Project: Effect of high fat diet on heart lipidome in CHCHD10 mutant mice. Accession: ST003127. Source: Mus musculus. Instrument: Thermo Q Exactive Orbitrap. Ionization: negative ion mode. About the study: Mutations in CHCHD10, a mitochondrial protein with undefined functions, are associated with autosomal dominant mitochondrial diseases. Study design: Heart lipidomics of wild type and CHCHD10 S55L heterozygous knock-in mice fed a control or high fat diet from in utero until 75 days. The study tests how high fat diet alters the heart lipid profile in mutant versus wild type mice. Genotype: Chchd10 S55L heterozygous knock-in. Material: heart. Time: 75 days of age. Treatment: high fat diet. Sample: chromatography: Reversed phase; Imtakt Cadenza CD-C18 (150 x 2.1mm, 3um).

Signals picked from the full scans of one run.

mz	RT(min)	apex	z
229.1558	2.05	1.1e5	-
276.0410	2.05	8.7e4	-
690.3282	2.05	6.1e4	-
400.0068	2.05	6.1e4	-
271.1035	2.05	6.0e4	-
332.0311	2.05	5.7e4	-
644.0306	2.05	4.8e4	-
269.0881	2.07	3.5e5	1
210.9830	2.07	1.6e5	-
248.0403	2.07	1.0e5	-
331.1152	2.07	9.9e4	-
249.0619	2.07	8.9e4	-
533.1060	2.07	8.4e4	-
295.0667	2.07	6.4e4	-
512.2695	2.07	5.9e4	-
332.0969	2.07	5.6e4	-
241.0832	2.07	5.0e4	-
445.0172	2.07	4.7e4	-
236.0212	2.09	4.1e5	-
395.0613	2.09	2.7e5	-
258.0500	2.09	2.6e5	-
357.1060	2.09	1.7e5	-
392.1199	2.09	1.3e5	-
257.0759	2.09	1.1e5	-
309.0467	2.09	1.1e5	-
276.0776	2.09	1.1e5	-
474.0442	2.09	1.0e5	-
634.3028	2.09	8.2e4	1
366.0507	2.09	6.4e4	-
247.0634	2.09	5.8e4	-
462.1743	2.09	5.2e4	-
785.1540	2.09	4.8e4	-
277.0739	2.11	5.0e5	1
201.0383	2.11	3.2e5	1
364.1074	2.11	2.9e5	1
231.0321	2.11	1.9e5	-
224.9575	2.11	1.5e5	-
273.0498	2.11	1.4e5	-
274.0337	2.11	1.3e5	-
242.0759	2.11	1.1e5	-
342.0883	2.11	9.9e4	-
346.1275	2.11	8.8e4	-
432.1815	2.11	8.2e4	-
431.1412	2.11	8.2e4	-
343.1183	2.11	8.2e4	-
289.0382	2.11	7.5e4	-
363.1110	2.11	6.9e4	-
253.9930	2.11	6.6e4	-
311.9899	2.11	5.9e4	-
347.0793	2.11	5.3e4	-
260.0181	2.11	5.0e4	-
341.0800	2.11	4.8e4	-
612.1483	2.11	4.5e4	-
359.1253	2.13	1.3e5	1
221.0126	2.13	8.1e4	-
560.2765	2.13	5.3e4	-
250.1300	2.13	5.1e4	-
386.1146	2.13	5.1e4	-
317.1608	2.13	4.5e4	-
331.0847	2.15	1.3e5	-
277.1231	2.17	2.0e5	1
616.2922	2.17	1.5e5	1
279.0725	2.17	9.5e4	-
324.1456	2.17	7.4e4	-
498.2905	2.17	6.1e4	-
374.1761	2.17	4.7e4	-
502.2239	2.17	4.7e4	-
247.1190	2.17	4.6e4	-
261.1347	2.19	4.8e5	1
269.0438	2.19	4.6e5	1
233.0670	2.19	1.5e5	1
355.1107	2.19	5.7e4	-
243.1241	2.21	5.1e4	-
516.2931	2.23	4.8e4	-
298.9436	2.23	4.6e4	-
659.3963	2.29	6.2e4	1
356.2198	2.31	7.2e4	-
225.1137	2.35	4.3e4	-
329.1152	2.37	8.4e4	1
431.2295	2.37	5.3e4	1
449.2769	2.45	5.3e4	1
341.1160	2.45	4.3e4	-
201.1137	2.47	7.0e4	-
498.2910	2.49	5.2e4	1
437.2322	2.53	5.2e4	-
313.1204	2.57	9.1e4	-
242.1769	2.59	2.2e5	1
497.1688	2.59	4.9e4	1
215.1293	2.61	5.2e4	1
447.1356	2.63	7.7e4	1
327.2186	2.82	2.4e5	1
407.2814	2.88	4.4e4	1
453.2872	2.90	5.9e4	1
325.2026	2.94	5.6e4	1
509.2103	2.96	8.0e4	1
555.2528	2.96	4.8e4	1
581.2425	3.18	1.0e5	1
431.2658	3.26	6.7e4	1
375.1643	3.26	5.8e4	1
785.4756	3.28	3.0e5	1
464.2772	3.28	1.9e5	1
499.2606	3.28	1.8e5	1
488.2387	3.30	9.5e4	1
472.2227	3.30	8.1e4	1
581.2682	3.40	8.2e4	1
333.1538	3.42	1.9e5	1
329.0477	3.44	3.6e5	1
375.0532	3.44	1.3e5	1
392.0436	3.44	1.1e5	1
365.0243	3.44	8.9e4	1
581.2424	3.55	2.2e5	1
243.1970	3.65	4.4e4	1
431.1849	3.75	2.4e5	1
448.1754	3.75	1.2e5	1
421.1564	3.75	9.9e4	1
311.2236	3.77	3.8e5	1
561.2419	3.89	8.0e4	1
297.1536	3.91	4.1e5	1
350.1262	3.93	8.5e4	1
583.2839	3.95	1.0e5	1
537.2418	3.97	1.3e5	1
458.3135	4.10	4.8e4	1
390.2408	4.14	8.4e4	1
269.2128	4.14	6.5e4	-
643.2906	4.24	8.9e4	1
581.2421	4.28	5.8e4	1
568.2694	4.30	5.1e5	1
309.2079	4.32	1.3e5	-
609.2994	4.36	9.8e4	1
539.2572	4.36	7.3e4	1
687.2778	4.44	2.1e5	1
704.2690	4.44	7.4e4	1
537.3078	4.44	5.6e4	1
295.2282	4.44	5.5e4	1
755.2657	4.44	5.4e4	1
749.2483	4.44	5.3e4	1
739.2494	4.46	9.5e4	1
563.2573	4.46	5.5e4	1
544.2690	4.48	1.5e5	1
239.1657	4.48	7.9e4	-
498.3557	4.48	4.9e4	1
481.3655	4.50	4.3e4	1
396.1468	4.52	8.9e4	1
379.1567	4.54	6.3e4	1
595.2903	4.56	4.3e5	1
309.1749	4.56	1.3e5	1
279.1641	4.58	1.3e5	1
215.1655	4.58	5.1e4	1
555.2740	4.60	1.0e5	1
520.2691	4.60	6.4e4	1
315.2546	4.65	1.1e5	1
645.3062	4.65	7.1e4	1
589.2733	4.67	5.7e4	1
562.3164	4.73	7.1e4	1
391.2864	4.77	6.8e4	1
565.2734	4.81	1.3e5	1
551.3240	4.81	1.2e5	1
421.2276	4.81	5.1e4	-
531.2741	4.83	1.2e5	1
353.2011	4.87	7.8e4	1
563.2573	4.91	2.4e5	1
271.2284	4.95	1.3e5	1
460.3291	4.95	8.4e4	1
315.2545	4.95	7.3e4	1
575.2615	4.95	4.5e4	1
512.3001	4.99	1.1e5	1
629.3221	5.01	1.2e5	1
664.3039	5.01	1.0e5	1
602.3034	5.01	6.3e4	1
552.3103	5.01	6.0e4	1
732.2911	5.01	4.8e4	1
748.3073	5.01	4.6e4	1
621.3057	5.03	4.9e5	1
680.3196	5.03	1.8e5	1
485.0696	5.03	1.2e5	1
591.2890	5.03	6.8e4	1
397.2270	5.03	6.1e4	1
386.2378	5.09	1.3e5	1
570.2848	5.15	1.3e5	1
410.1622	5.17	1.1e5	-
393.1722	5.17	9.1e4	-
653.3024	5.17	9.0e4	1
313.2389	5.17	4.7e4	-
295.2280	5.21	4.8e5	1
303.2332	5.21	9.7e4	1
708.2901	5.21	6.2e4	1
673.3107	5.21	5.5e4	-
676.2273	5.21	5.0e4	-
520.2702	5.21	4.4e4	-
592.2663	5.23	4.7e5	1
656.3188	5.23	4.2e5	1
605.3216	5.23	2.7e5	1
640.3028	5.23	2.0e5	1
609.2572	5.23	1.9e5	1
528.3094	5.23	1.8e5	1
622.2557	5.23	1.5e5	1
578.3022	5.23	1.4e5	1
660.2540	5.23	1.3e5	1
1067.6112	5.23	1.2e5	1
644.2373	5.23	9.7e4	1
608.2403	5.23	8.4e4	-
672.2932	5.23	7.0e4	-
389.2162	5.23	6.2e4	-
1049.5651	5.23	5.1e4	1
640.3273	5.23	5.0e4	-
868.5173	5.23	4.8e4	1
734.2617	5.23	4.7e4	-
646.2894	5.23	4.6e4	1
323.1900	5.25	1.1e5	1
724.3065	5.25	9.6e4	1
654.2370	5.25	9.1e4	1
718.2899	5.25	7.1e4	1
582.2372	5.25	5.8e4	-
293.1779	5.27	2.9e5	-
319.2280	5.27	5.3e4	-
486.3439	5.29	2.2e5	1
611.3142	5.31	1.8e5	-
565.2730	5.33	3.4e5	1
538.3153	5.33	2.8e5	1
616.3026	5.35	4.0e5	1
621.3048	5.35	3.4e5	1
554.3023	5.35	3.2e5	1
700.3061	5.35	2.5e5	1
1083.6634	5.35	2.5e5	1
684.2896	5.35	1.6e5	1
241.1810	5.35	1.5e5	1
694.2895	5.35	1.4e5	1
293.2125	5.35	1.3e5	-
716.2808	5.35	1.1e5	-
712.2610	5.35	1.1e5	1
533.2887	5.35	1.1e5	-
403.2314	5.35	1.0e5	1
622.2858	5.35	9.9e4	-
950.6281	5.35	8.4e4	1
768.2938	5.35	6.8e4	1
752.2769	5.35	6.2e4	-
1100.6561	5.35	4.9e4	-
608.3577	5.35	4.7e4	-
554.3307	5.35	4.6e4	-
504.3098	5.37	5.3e5	1
648.2924	5.37	1.9e5	-
649.3111	5.37	1.6e5	1
1043.6117	5.37	1.0e5	1
762.2767	5.37	9.8e4	-
844.5177	5.37	9.5e4	1
710.2609	5.37	8.9e4	1
1151.6506	5.37	8.8e4	1
709.2532	5.37	8.4e4	-
279.2329	5.37	6.3e4	-
717.2948	5.37	5.8e4	-
778.2487	5.37	4.8e4	-
369.2197	5.37	4.5e4	-
557.2882	5.39	1.9e5	1
556.3258	5.39	6.0e4	-
475.2892	5.39	4.6e4	-
682.3344	5.39	4.3e4	-
614.3469	5.41	5.8e5	1
1019.6121	5.41	1.2e5	1
1107.6642	5.41	4.9e4	1
568.2661	5.43	4.6e5	1
647.3208	5.43	2.1e5	1
598.2561	5.43	1.1e5	1
584.2397	5.43	6.8e4	-
616.3268	5.43	6.4e4	1
558.2377	5.43	4.8e4	-
450.2630	5.45	2.1e5	1
585.2572	5.45	1.9e5	1
636.2540	5.45	1.2e5	1
620.2372	5.45	9.4e4	1
630.2368	5.45	7.4e4	1
620.2616	5.45	6.8e4	1
596.3349	5.45	5.5e4	-
367.2160	5.49	8.9e4	1
637.3301	5.51	3.3e5	1
512.3592	5.51	4.8e4	1
653.3022	5.53	1.7e5	1
267.1968	5.53	1.5e5	1
948.3723	5.53	5.0e4	1
571.2892	5.55	5.3e5	1
591.2880	5.55	3.3e5	1
561.2569	5.55	1.1e5	1
1008.6702	5.55	9.1e4	1
323.2593	5.55	6.0e4	-
762.2767	5.55	5.7e4	1
717.2982	5.55	5.6e4	-
574.2557	5.55	5.5e4	-
639.2791	5.55	5.2e4	-
710.2609	5.55	5.0e4	-
560.2390	5.55	4.9e4	-
596.2377	5.55	4.6e4	-
581.3213	5.57	5.5e5	1
319.2280	5.57	3.5e5	1
504.3103	5.57	3.5e5	1
544.2663	5.57	2.8e5	1
554.3022	5.57	2.5e5	1
700.3064	5.57	2.4e5	1
648.2930	5.57	1.4e5	-
694.2896	5.57	1.2e5	-
649.3105	5.57	1.1e5	-
995.6121	5.57	1.1e5	1
684.2901	5.57	1.1e5	1
1083.6640	5.57	1.1e5	1
612.2534	5.57	8.0e4	1
622.2890	5.57	7.6e4	1
716.2806	5.57	7.3e4	-
752.2772	5.57	5.3e4	1
1151.6543	5.57	5.0e4	1
690.2772	5.57	4.9e4	-
606.2367	5.57	4.6e4	-
709.2554	5.57	4.6e4	-
491.2838	5.57	4.4e4	-
297.2437	5.59	4.2e5	1
496.2685	5.59	1.8e5	1
483.2734	5.59	1.2e5	-
768.2942	5.59	7.1e4	-
411.2424	5.59	6.8e4	-
594.2821	5.59	5.8e4	1
546.2868	5.61	6.6e4	-
528.2736	5.63	5.1e5	1
235.9262	5.63	7.4e4	-
390.8709	5.63	4.8e4	-
567.2880	5.65	3.4e5	1
526.3154	5.65	9.6e4	1
520.2703	5.65	6.0e4	1
407.1878	5.67	1.3e5	1
424.1781	5.67	1.2e5	1
597.3054	5.68	4.8e5	1
362.2375	5.68	3.3e5	1
617.3043	5.68	1.5e5	1
559.3046	5.68	8.7e4	1
658.3350	5.68	7.5e4	1
663.3463	5.68	6.8e4	1
801.9855	5.70	1.3e5	1
606.3423	5.70	8.9e4	1
682.3344	5.70	5.4e4	1
623.3200	5.70	4.5e4	-
784.9949	5.70	4.5e4	-
417.2475	5.72	6.4e4	-
641.3044	5.72	4.7e4	1
577.2768	5.74	1.3e5	1
504.2738	5.74	1.0e5	1
522.2842	5.74	8.5e4	1
337.2060	5.74	8.4e4	1
594.2669	5.74	5.9e4	1
612.2540	5.74	4.6e4	-
554.2880	5.76	1.1e5	1
307.1954	5.76	7.1e4	-
711.3076	5.76	5.3e4	1
250.1452	5.78	7.1e4	1
279.2332	5.78	5.3e4	-
593.3043	5.80	1.8e5	1
551.2612	5.80	1.1e5	1
568.2499	5.80	4.9e4	-
480.2739	5.82	7.1e4	1
388.2533	5.84	2.0e5	1
502.2951	5.86	1.4e5	1
255.2333	5.86	8.5e4	1
664.3848	5.86	6.1e4	1
444.3337	5.86	5.1e4	-
417.2113	5.86	4.4e4	-
243.1968	5.88	1.3e5	1
611.2735	5.88	4.3e4	1
594.2826	5.90	1.2e5	1
535.3049	5.92	9.4e4	1
592.3043	5.92	7.6e4	-
608.3198	5.94	2.9e5	1
557.3215	5.94	1.6e5	1
480.3100	5.94	1.1e5	1
676.3065	5.94	9.3e4	-
530.3027	5.94	7.7e4	1
381.2321	5.94	6.7e4	-
625.3111	5.94	5.8e4	1
295.2281	5.96	2.3e5	1
473.2833	5.96	2.2e5	1
619.3201	5.98	1.6e5	-
522.2859	5.98	8.7e4	1
616.3630	6.00	2.4e5	1
594.3422	6.00	1.5e5	1
489.2783	6.00	1.4e5	1
608.3578	6.02	3.4e5	1
409.2365	6.02	1.6e5	1
281.2488	6.02	1.2e5	1
470.3492	6.02	7.0e4	1
676.3456	6.02	4.4e4	1
585.3051	6.04	4.6e4	1
425.2582	6.04	4.4e4	-
626.3680	6.06	1.0e5	1
554.2889	6.06	9.0e4	1
299.2592	6.08	2.2e5	1
488.3596	6.08	1.8e5	1
618.3190	6.08	1.6e5	-
770.3090	6.08	5.7e4	-
556.3465	6.08	4.5e4	-
583.3368	6.10	3.4e5	1
702.3218	6.10	1.6e5	-
556.3178	6.10	1.6e5	-
651.3262	6.10	1.0e5	-
650.3079	6.10	9.4e4	-
686.3054	6.10	8.0e4	-
718.2950	6.10	6.6e4	-
